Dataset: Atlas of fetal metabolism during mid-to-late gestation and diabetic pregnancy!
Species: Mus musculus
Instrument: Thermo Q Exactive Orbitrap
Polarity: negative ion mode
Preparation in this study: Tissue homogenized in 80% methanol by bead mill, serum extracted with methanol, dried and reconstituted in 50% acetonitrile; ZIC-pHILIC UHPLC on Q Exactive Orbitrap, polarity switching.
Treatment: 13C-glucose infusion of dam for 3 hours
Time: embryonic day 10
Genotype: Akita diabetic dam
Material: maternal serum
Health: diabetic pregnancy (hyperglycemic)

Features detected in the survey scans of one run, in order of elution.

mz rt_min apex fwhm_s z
816.0939 7.91 5.9e5 12 2
725.0574 7.91 5.7e5 12 -
329.5308 7.91 4.9e5 12 -
169.9746 7.91 4.1e5 18 -
72.7705 7.91 3.9e5 24 -
166.5081 7.91 3.7e5 12 -
168.0047 7.91 3.4e5 18 -
311.0174 7.91 2.8e5 15 -
284.0314 7.91 2.3e5 15 -
244.0000 7.91 2.1e5 15 -
183.9905 7.91 1.9e5 18 -
826.0790 7.91 1.7e5 15 -
272.0315 7.91 1.6e5 12 -
292.0337 7.91 1.3e5 15 -
125.9847 7.91 1.1e5 12 -
91.2421 7.91 1.0e5 21 -
114.0542 7.91 8.6e4 21 -
86.0225 7.91 6.9e4 15 -
203.1021 7.91 6.7e4 24 -
143.0806 7.91 6.5e4 27 -
123.0414 7.96 4.2e5 18 -
328.9501 7.96 3.6e5 18 -
647.0802 7.96 3.5e5 12 -
291.0167 7.96 2.7e5 21 -
321.0404 7.96 2.7e5 12 -
827.0791 7.96 2.0e5 15 -
145.5382 7.96 1.8e5 18 -
600.1172 7.96 1.6e5 12 -
71.4542 7.96 1.4e5 15 -
156.0120 7.96 1.4e5 12 -
182.9344 7.96 1.1e5 28 -
256.0539 7.96 1.0e5 12 -
187.0707 7.96 9.7e4 21 -
292.0287 7.96 9.5e4 21 -
369.0589 7.96 9.3e4 25 -
102.0544 7.96 9.2e4 117 -
247.0161 8.01 5.5e5 12 -
957.1462 8.01 4.9e5 12 1
146.0442 8.01 4.7e5 22 -
247.5169 8.01 4.5e5 12 -
